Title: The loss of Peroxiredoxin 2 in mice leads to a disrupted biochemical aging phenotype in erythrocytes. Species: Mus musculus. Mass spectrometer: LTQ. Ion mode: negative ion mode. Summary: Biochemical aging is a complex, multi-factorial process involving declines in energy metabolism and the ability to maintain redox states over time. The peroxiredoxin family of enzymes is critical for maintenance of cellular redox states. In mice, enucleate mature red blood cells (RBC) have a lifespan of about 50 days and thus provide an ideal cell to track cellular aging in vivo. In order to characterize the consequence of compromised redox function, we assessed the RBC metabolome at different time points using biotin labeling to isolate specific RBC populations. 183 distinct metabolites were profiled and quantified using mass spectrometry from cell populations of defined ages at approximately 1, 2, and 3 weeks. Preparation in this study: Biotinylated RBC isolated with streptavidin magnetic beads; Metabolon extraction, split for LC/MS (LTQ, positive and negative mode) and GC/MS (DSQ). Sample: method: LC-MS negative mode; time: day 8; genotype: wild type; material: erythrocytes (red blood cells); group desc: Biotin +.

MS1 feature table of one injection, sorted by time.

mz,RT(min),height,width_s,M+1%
302.5,5.81,7.2e3,4,-
869.2,5.81,6.9e3,4,-
465.4,5.81,5.7e3,11,-
707.6,5.81,5.3e3,3,-
749.6,5.81,5.3e3,4,-
675.7,5.81,5.0e3,4,-
890.5,5.81,4.8e3,3,-
425.4,5.81,4.5e3,4,-
264.3,5.81,4.5e3,12,-
361.1,5.81,4.1e3,4,-
674.8,5.81,4.0e3,2,-
753.6,5.81,2.7e3,3,-
233.2,5.82,1.4e4,3,-
528.3,5.82,1.3e4,2,-
373.5,5.82,1.1e4,5,-
763.6,5.82,9.0e3,4,-
666.6,5.82,8.3e3,9,-
709.5,5.82,8.3e3,6,-
689.8,5.82,8.0e3,3,-
413.2,5.82,7.1e3,11,-
391.6,5.82,7.0e3,6,-
682.4,5.82,6.2e3,3,-
192.3,5.82,5.8e3,4,-
881.8,5.82,4.6e3,6,-
368.6,5.82,4.3e3,3,-
262.2,5.82,2.7e3,4,-
659.7,5.82,1.5e4,9,-
808.3,5.82,1.3e4,9,-
441.2,5.82,9.4e3,6,-
411.5,5.82,7.3e3,8,-
733.6,5.82,7.0e3,2,-
442.2,5.82,6.4e3,6,-
571.0,5.82,5.5e3,3,-
202.3,5.82,5.1e3,4,-
501.5,5.82,4.9e3,6,-
385.8,5.82,4.6e3,9,-
564.5,5.82,4.5e3,2,-
387.1,5.82,4.0e3,4,-
779.6,5.82,3.0e3,11,-
932.6,5.82,2.7e3,4,-
547.5,5.82,2.5e3,5,-
451.4,5.83,9.0e3,3,-
723.5,5.83,7.9e3,2,-
652.9,5.83,6.8e3,8,64
354.3,5.83,6.4e3,3,-
224.2,5.83,5.3e3,8,-
901.6,5.83,5.2e3,5,-
574.4,5.83,4.7e3,2,-
457.4,5.83,4.0e3,2,-
672.6,5.83,3.3e3,4,-
140.2,5.83,2.9e3,4,-
555.7,5.83,2.1e3,3,-
120.2,5.84,1.3e4,10,-
804.1,5.84,1.2e4,6,-
178.2,5.84,9.6e3,14,-
409.0,5.84,8.5e3,3,-
372.3,5.84,8.1e3,4,-
556.3,5.84,7.9e3,3,-
376.5,5.84,6.8e3,7,-
160.2,5.84,6.4e3,21,-
750.5,5.84,6.4e3,5,44
721.7,5.84,4.8e3,6,-
904.0,5.84,4.7e3,5,-
218.2,5.84,4.4e3,5,-
905.6,5.84,3.6e3,4,-
432.6,5.84,3.2e3,4,-
693.5,5.84,1.2e4,6,-
170.2,5.84,8.4e3,5,-
375.4,5.84,6.2e3,12,-
272.4,5.84,5.6e3,6,-
306.4,5.84,4.6e3,6,-
426.4,5.84,4.2e3,6,-
781.6,5.84,3.6e3,3,-
534.7,5.84,3.1e3,4,-
780.4,5.84,2.6e3,4,-
295.3,5.85,1.2e4,2,-
420.4,5.85,1.2e4,8,-
270.4,5.85,1.2e4,9,-
775.6,5.85,9.5e3,11,-
296.5,5.85,8.9e3,5,-
412.7,5.85,8.7e3,3,-
619.8,5.85,8.0e3,11,-
370.8,5.85,7.9e3,6,-
217.1,5.85,6.0e3,8,-
204.1,5.85,4.2e3,2,-
890.1,5.85,3.8e3,4,-
686.7,5.85,3.8e3,3,-
382.5,5.85,3.5e3,4,-
391.1,5.85,3.4e3,3,-
659.2,5.86,1.0e4,4,-
258.4,5.86,8.1e3,4,-
853.7,5.86,7.2e3,2,-
336.3,5.86,7.2e3,5,-
608.9,5.86,7.1e3,8,-
677.8,5.86,6.9e3,7,-
580.3,5.86,6.2e3,2,-
675.5,5.86,5.1e3,5,-
892.4,5.86,5.1e3,3,-
687.5,5.86,4.8e3,3,-
563.6,5.86,4.7e3,4,-
268.6,5.86,4.5e3,3,-
394.6,5.86,3.8e3,7,-
471.3,5.86,3.8e3,2,-
658.3,5.86,3.2e3,2,-
674.6,5.86,2.8e3,2,-
189.2,5.87,1.1e4,16,-
692.9,5.87,9.5e3,5,-
436.4,5.87,9.5e3,2,-
841.9,5.87,9.3e3,4,-
396.4,5.87,9.1e3,8,-
464.9,5.87,6.9e3,4,-
314.8,5.87,6.3e3,2,-
360.4,5.87,6.2e3,14,33
639.9,5.87,6.0e3,4,-
787.8,5.87,5.4e3,4,-
609.8,5.87,5.4e3,4,-
408.6,5.87,5.1e3,4,-
275.2,5.87,4.4e3,9,-
798.5,5.87,3.9e3,5,-
397.5,5.87,1.1e4,8,-
354.9,5.87,1.1e4,1,-
127.2,5.87,8.8e3,36,-
778.4,5.87,8.5e3,5,-
852.4,5.87,8.1e3,4,-
481.4,5.87,7.7e3,8,-
688.8,5.87,5.8e3,4,-
537.5,5.87,3.9e3,2,-
752.6,5.87,3.8e3,6,-
321.4,5.87,3.8e3,4,-
307.4,5.87,2.4e3,2,-
491.4,5.87,2.4e3,3,-
803.6,5.88,9.5e3,3,-
249.3,5.88,8.7e3,8,-
138.2,5.88,8.5e3,4,-
395.4,5.88,7.8e3,4,-
690.7,5.88,7.4e3,6,-
440.5,5.88,7.2e3,3,-
126.1,5.88,7.1e3,3,-
707.1,5.88,6.6e3,5,-
240.4,5.88,6.4e3,4,-
797.2,5.88,5.9e3,5,-
422.2,5.88,4.6e3,2,-
263.1,5.88,4.4e3,4,-
623.7,5.88,4.4e3,11,-
452.6,5.88,4.1e3,2,-
274.2,5.88,4.1e3,5,-
625.6,5.88,3.0e3,3,-
644.6,5.89,1.4e4,14,-
636.9,5.89,1.2e4,14,-
357.1,5.89,1.0e4,12,-
481.1,5.89,7.1e3,3,-
111.1,5.89,6.9e3,2,-
544.4,5.89,3.5e3,3,-
807.9,5.89,1.4e4,8,-
477.4,5.89,9.3e3,9,-
352.6,5.89,8.9e3,4,-
793.8,5.89,6.1e3,2,-
463.5,5.89,6.1e3,8,-
192.1,5.89,5.7e3,4,-
456.2,5.89,4.5e3,5,-
866.4,5.89,4.2e3,3,-
433.2,5.89,3.7e3,4,-
435.4,5.89,3.4e3,8,-
735.1,5.89,2.2e3,3,-
373.1,5.90,1.5e4,4,-
407.3,5.90,1.2e4,3,-
665.5,5.90,6.8e3,14,-
456.8,5.90,6.6e3,4,-
903.7,5.90,5.3e3,2,-
322.9,5.90,5.0e3,4,-
369.3,5.90,4.9e3,10,-
824.5,5.90,4.8e3,6,-
482.3,5.90,4.8e3,3,-
495.4,5.90,4.7e3,6,-
429.4,5.90,3.4e3,5,-
735.4,5.90,3.3e3,5,-
147.1,5.91,1.3e4,4,-
889.3,5.91,1.3e4,6,-
556.0,5.91,1.1e4,3,41
865.7,5.91,8.0e3,3,-
673.8,5.91,7.7e3,3,-
904.8,5.91,7.3e3,10,-
326.3,5.91,5.3e3,5,-
883.0,5.91,4.4e3,3,-
250.3,5.91,1.1e4,8,-
854.1,5.91,1.1e4,4,-
709.2,5.91,1.0e4,6,-
794.5,5.91,9.4e3,6,-
474.7,5.91,9.0e3,11,-
341.3,5.91,7.4e3,5,-
342.5,5.91,5.8e3,13,-
440.1,5.91,3.3e3,2,-
292.3,5.91,3.2e3,6,-
587.6,5.91,2.5e3,3,-
462.4,5.92,8.3e3,3,-
695.3,5.92,6.1e3,4,-
879.2,5.92,4.9e3,4,-
378.5,5.92,4.9e3,4,-
907.2,5.92,4.4e3,4,-
274.5,5.92,4.4e3,6,-
